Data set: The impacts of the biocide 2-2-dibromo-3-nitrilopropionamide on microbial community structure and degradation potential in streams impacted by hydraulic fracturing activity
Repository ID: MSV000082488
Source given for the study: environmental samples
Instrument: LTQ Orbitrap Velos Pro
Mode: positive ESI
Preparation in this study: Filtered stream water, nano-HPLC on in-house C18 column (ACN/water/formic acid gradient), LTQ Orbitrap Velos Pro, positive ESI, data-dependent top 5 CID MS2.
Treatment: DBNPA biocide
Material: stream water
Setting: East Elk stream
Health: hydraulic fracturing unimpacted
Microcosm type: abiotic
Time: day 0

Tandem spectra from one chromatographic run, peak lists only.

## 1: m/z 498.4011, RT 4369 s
**S, >20%** 453.3454 / 481.3398
**M, 5-20%** 138.0206 / 179.0133 / 195.1288 / 197.0044 / 273.8911 / 333.4083 / 342.2941 / 369.4265 / 388.9812 / 400.4423 / 424.7212 / 446.9186 / 480.3570 / 491.6972

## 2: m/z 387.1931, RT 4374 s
**S, >20%** 331.1302 / 337.2119 / 355.2227 / 369.2380

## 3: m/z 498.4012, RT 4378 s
**S, >20%** 337.2114 / 354.2386 / 355.2214 / 481.3007 / 481.3375 / 482.3414
**M, 5-20%** 245.1857 / 255.1693 / 271.1573 / 272.1956 / 327.8628 / 331.1205 / 336.2231 / 371.2653 / 382.2331 / 391.7435 / 409.1143 / 453.3385 / 454.2923 / 454.3432 / 471.3492 / 482.2850
**W, <5%** 140.9673 / 187.1068 / 227.0369 / 258.7582 / 267.0666 / 295.3243 / 307.9348 / 333.3008 / 340.7516 / 393.0911 / 453.3177

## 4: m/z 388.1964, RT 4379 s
**S, >20%** 355.2231 / 356.2263 / 369.2384 / 370.2420
**M, 5-20%** 337.2117 / 338.2157
**W, <5%** 332.1338

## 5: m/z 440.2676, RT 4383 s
**S, >20%** 354.2389 / 413.0768 / 423.3327 / 424.3170
**M, 5-20%** 198.1487 / 244.2021 / 314.2806 / 337.2124 / 378.2025 / 395.0654 / 412.0933 / 414.0807 / 422.1134 / 422.3015 / 423.1161
**W, <5%** 202.0497 / 331.1203

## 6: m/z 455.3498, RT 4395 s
**S, >20%** 436.3366 / 437.3395 / 455.3499
**M, 5-20%** 209.1651 / 210.1684 / 226.1915 / 227.1949 / 336.2285 / 337.2318 / 418.3260

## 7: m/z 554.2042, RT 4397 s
**S, >20%** 269.0709 / 343.1078 / 509.1472
**M, 5-20%** 177.0679 / 185.0133 / 227.2008 / 241.0399 / 251.1042 / 255.0558 / 259.0500 / 287.0808 / 361.0730 / 379.0844 / 435.1107 / 453.1219 / 509.3686 / 509.4039
**W, <5%** 233.0943 / 308.8885 / 372.9134

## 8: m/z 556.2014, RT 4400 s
**S, >20%** 177.0676 / 269.0705 / 271.0679 / 343.1071 / 345.1046 / 363.0704 / 437.1080 / 455.1179 / 511.1439
**M, 5-20%** 161.9607 / 179.0652 / 185.0132 / 185.1541 / 187.0102 / 203.9604 / 210.1492 / 233.0941 / 235.0907 / 235.7545 / 240.0435 / 241.2835 / 243.0361 / 289.0779 / 307.1305 / 327.0923 / 355.9958 / 381.0821 / 392.4724 / 424.3161 / 425.3183 / 428.2283 / 467.9531 / 470.2836 / 510.3498 / 511.3480 / 538.4025

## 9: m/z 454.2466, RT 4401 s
**S, >20%** 435.3331
**M, 5-20%** 209.1649 / 226.1914 / 336.2281 / 436.3366

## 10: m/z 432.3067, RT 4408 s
**S, >20%** 267.1226 / 387.1763 / 387.1950
**M, 5-20%** 249.1122

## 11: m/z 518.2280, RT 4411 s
**S, >20%** 177.0679 / 219.0787 / 233.0943 / 241.0397 / 311.0815
**M, 5-20%** 149.0368 / 163.0525 / 175.0524 / 185.0131 / 205.0630 / 215.1282 / 223.0736 / 234.0975 / 251.1051 / 255.0557 / 259.0505 / 269.0710 / 271.1539 / 287.0814 / 307.1306 / 315.0764 / 325.0975 / 343.1066 / 361.1181 / 439.1190 / 501.1326
**W, <5%** 159.1019 / 161.0365 / 167.0470 / 235.0914 / 249.0903

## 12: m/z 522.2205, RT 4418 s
**S, >20%** 179.0654 / 235.0918
**M, 5-20%** 151.0339 / 177.0493 / 177.0683 / 179.0881 / 189.0073 / 207.0612 / 221.0768 / 222.9760 / 225.0704 / 233.0948 / 234.0982 / 236.0948 / 243.0388 / 245.0331 / 249.2410 / 259.0498 / 273.0667 / 309.3168 / 315.0755 / 334.9288 / 351.9371 / 391.8304 / 435.3377 / 453.3395
**W, <5%** 140.0594 / 244.3044 / 263.0471 / 282.0719 / 387.3792 / 511.3752

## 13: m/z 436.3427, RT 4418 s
**S, >20%** 209.1649 / 226.1914 / 336.2281 / 337.2315 / 417.3224 / 418.3258
**M, 5-20%** 210.1489 / 210.1682 / 211.1523 / 227.1948 / 436.3363
**W, <5%** 335.2444

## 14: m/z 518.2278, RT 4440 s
**S, >20%** 177.0685 / 233.0947 / 241.0401 / 269.0716 / 311.0823
**M, 5-20%** 144.1164 / 149.0371 / 159.1013 / 175.0534 / 185.0134 / 205.0639 / 215.1290 / 219.0794 / 223.0747 / 247.0759 / 251.1062 / 255.0564 / 259.0520 / 271.1531 / 287.0811 / 307.1341 / 315.0783 / 325.1454 / 341.0906 / 343.1097 / 361.1206 / 363.3131 / 399.1316 / 402.0941 / 417.1430 / 439.1177 / 439.4845 / 458.0608 / 473.2604 / 499.1292 / 500.3165

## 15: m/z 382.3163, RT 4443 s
**S, >20%** 103.0753 / 175.1330 / 337.2113
**M, 5-20%** 337.2592 / 350.0671 / 363.2723 / 364.0794
**W, <5%** 354.2396 / 364.2749

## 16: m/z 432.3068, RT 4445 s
**S, >20%** 267.1227 / 387.1764 / 387.1956
**M, 5-20%** 387.0878 / 414.0802
**W, <5%** 249.1121 / 369.1702

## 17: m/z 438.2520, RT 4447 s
**S, >20%** 337.2317 / 338.2343 / 393.1942 / 419.3288
**M, 5-20%** 183.1744 / 210.1684 / 211.1524 / 226.1915 / 227.1950 / 228.1986 / 412.0816
**W, <5%** 307.2015 / 336.2280 / 339.2368

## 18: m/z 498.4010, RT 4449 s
**S, >20%** 337.2116 / 355.2233 / 391.7436 / 481.3019 / 481.3386
**M, 5-20%** 175.0603 / 231.9179 / 255.1699 / 315.0043 / 342.9258 / 354.2382 / 371.2649 / 372.2500 / 394.7997 / 443.6827 / 454.3463 / 455.3131 / 466.8345 / 482.2857 / 482.3445
**W, <5%** 145.0750 / 180.1203

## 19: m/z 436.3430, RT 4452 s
**S, >20%** 209.1651 / 226.1916 / 336.2284 / 337.2318 / 417.3228 / 418.3261 / 436.3369
**M, 5-20%** 210.1491 / 210.1684 / 227.1950
**W, <5%** 211.1524 / 326.2804 / 335.2447

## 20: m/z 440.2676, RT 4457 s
**S, >20%** 193.0164 / 211.0270 / 377.1992 / 395.1239 / 412.0942 / 413.0764 / 422.1132 / 422.3017
**M, 5-20%** 183.1742 / 184.1779 / 320.2947 / 337.2115 / 354.2391 / 355.2238 / 395.0659 / 395.2107 / 423.1183
**W, <5%** 421.3213

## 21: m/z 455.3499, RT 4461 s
**S, >20%** 436.3369 / 437.3397 / 455.3501
**M, 5-20%** 209.1652 / 210.1684 / 226.1916 / 227.1951 / 336.2285 / 337.2319 / 418.3262

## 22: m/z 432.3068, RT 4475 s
**S, >20%** 267.1227 / 387.1763 / 387.1954
**M, 5-20%** 387.0902 / 414.0798 / 418.0871
**W, <5%** 369.1698

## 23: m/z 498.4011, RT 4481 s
**S, >20%** 337.2115 / 354.2383 / 454.3444 / 481.3012 / 481.3378 / 482.2845
**M, 5-20%** 255.1694 / 355.2217 / 368.2535 / 371.2645 / 372.2482 / 382.2346 / 391.7420 / 454.1703 / 464.2720 / 471.3512 / 482.3128 / 482.3432
**W, <5%** 453.3461 / 481.1106

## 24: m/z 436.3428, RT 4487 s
**S, >20%** 209.1649 / 226.1914 / 336.2281 / 337.2316 / 417.3225 / 418.3257 / 436.3365
**M, 5-20%** 210.1489 / 210.1683 / 211.1522 / 227.1949 / 335.2443
**W, <5%** 326.2805

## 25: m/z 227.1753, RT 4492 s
**S, >20%** 210.1682
**M, 5-20%** 100.1120 / 164.1456
**W, <5%** 101.1152

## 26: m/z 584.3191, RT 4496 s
**S, >20%** 233.0950 / 299.1870 / 549.3672 / 566.3941 / 567.3771
**M, 5-20%** 177.0688 / 197.1179 / 215.1290 / 219.0791 / 223.0742 / 225.1497 / 251.1055 / 307.1327 / 323.1980 / 325.1440 / 337.2144 / 354.2396 / 443.1704 / 444.1748 / 453.3436 / 457.3388 / 465.2280 / 469.3113 / 470.3717 / 483.2394 / 521.3867 / 524.4718 / 539.2635 / 548.3816
**W, <5%** 213.1135 / 221.0583 / 244.2033 / 247.1502 / 373.2255 / 521.2538 / 521.3552

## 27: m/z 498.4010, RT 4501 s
**S, >20%** 453.3453 / 481.3405
**M, 5-20%** 141.8340 / 158.1132 / 161.1163 / 173.9068 / 206.1131 / 313.2918 / 353.1107 / 368.8488 / 387.8651 / 480.3580

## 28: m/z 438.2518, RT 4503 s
**S, >20%** 337.2317 / 338.2345 / 393.1942 / 419.3287
**M, 5-20%** 183.1743 / 209.1648 / 210.1682 / 226.1916 / 227.1949 / 228.1984 / 307.2015 / 412.0827
**W, <5%** 211.1522 / 336.2275 / 339.2376 / 355.2235

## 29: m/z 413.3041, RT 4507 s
**S, >20%** 215.0690 / 368.0767 / 395.0663 / 395.1241 / 395.2778 / 404.2828 / 404.7848
**M, 5-20%** 340.7516 / 377.1142 / 395.7784 / 396.0705 / 403.7916

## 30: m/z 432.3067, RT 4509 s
**S, >20%** 267.1229 / 387.1764 / 387.1956
**M, 5-20%** 249.1125 / 320.9201 / 387.0897 / 414.0805 / 418.0870

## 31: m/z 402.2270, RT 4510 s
**S, >20%** 371.2444
**M, 5-20%** 237.1123 / 238.1154 / 339.2181 / 369.2382 / 370.2417 / 385.2604

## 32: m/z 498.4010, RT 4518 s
**S, >20%** 337.2117 / 355.2234 / 481.3015 / 481.3375
**M, 5-20%** 186.9770 / 198.1467 / 213.7816 / 255.1696 / 262.2735 / 270.7115 / 341.1993 / 348.6562 / 354.2390 / 382.2141 / 382.2293 / 398.2169 / 430.7458 / 439.4369 / 453.3449 / 454.3464 / 455.0280 / 461.1454 / 471.3514 / 482.2871 / 482.3418 / 493.1284

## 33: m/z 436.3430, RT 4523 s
**S, >20%** 209.1648 / 226.1912 / 336.2279 / 337.2313 / 417.3221 / 418.3254
**M, 5-20%** 210.1488 / 210.1681 / 211.1521 / 227.1946
**W, <5%** 326.2798 / 335.2440

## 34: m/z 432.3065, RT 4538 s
**S, >20%** 267.1227 / 387.1765 / 387.1956 / 414.0797
**M, 5-20%** 249.1122 / 312.2985 / 320.9196 / 322.9151 / 369.1689 / 387.0903 / 418.0869
**W, <5%** 369.2631 / 414.2252

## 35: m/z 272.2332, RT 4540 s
**S, >20%** 255.1703
**M, 5-20%** 227.0798 / 229.0957 / 245.0911
**W, <5%** 257.0794

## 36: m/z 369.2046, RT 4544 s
**S, >20%** 337.2119 / 369.2044
**M, 5-20%** 210.1488 / 242.1749 / 351.0690
**W, <5%** 228.1592

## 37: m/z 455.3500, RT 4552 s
**S, >20%** 209.1660 / 210.1693 / 436.3386 / 437.3413 / 455.3519
**M, 5-20%** 226.1925 / 227.1960 / 336.2299 / 337.2332 / 418.3278
**W, <5%** 210.1498

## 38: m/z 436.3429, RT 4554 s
**S, >20%** 209.1650 / 226.1915 / 336.2282 / 337.2317 / 417.3225 / 418.3258 / 436.3365
**M, 5-20%** 210.1490 / 210.1683 / 227.1949 / 335.2445
**W, <5%** 211.1522 / 228.1594 / 326.2804

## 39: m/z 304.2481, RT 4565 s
**S, >20%** 204.0445 / 220.0392 / 232.0393 / 233.0428 / 248.0344 / 258.8533 / 258.9731 / 276.0291 / 276.0490 / 276.8638
**M, 5-20%** 112.0893 / 119.9958 / 136.0669 / 138.1161 / 205.0482 / 221.0430 / 249.0376 / 259.8554 / 276.9839 / 277.0328 / 280.9817 / 294.9088
**W, <5%** 114.1050 / 126.0934 / 139.0009 / 141.8916 / 265.2774

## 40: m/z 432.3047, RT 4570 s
**S, >20%** 267.1227 / 311.2945 / 312.2981 / 313.3009 / 387.1768 / 387.1960 / 414.0802
**M, 5-20%** 287.0417 / 320.9225 / 359.7249 / 367.1783 / 368.2370 / 369.2643 / 387.0904
**W, <5%** 240.8445 / 322.9160 / 369.1673 / 423.2560
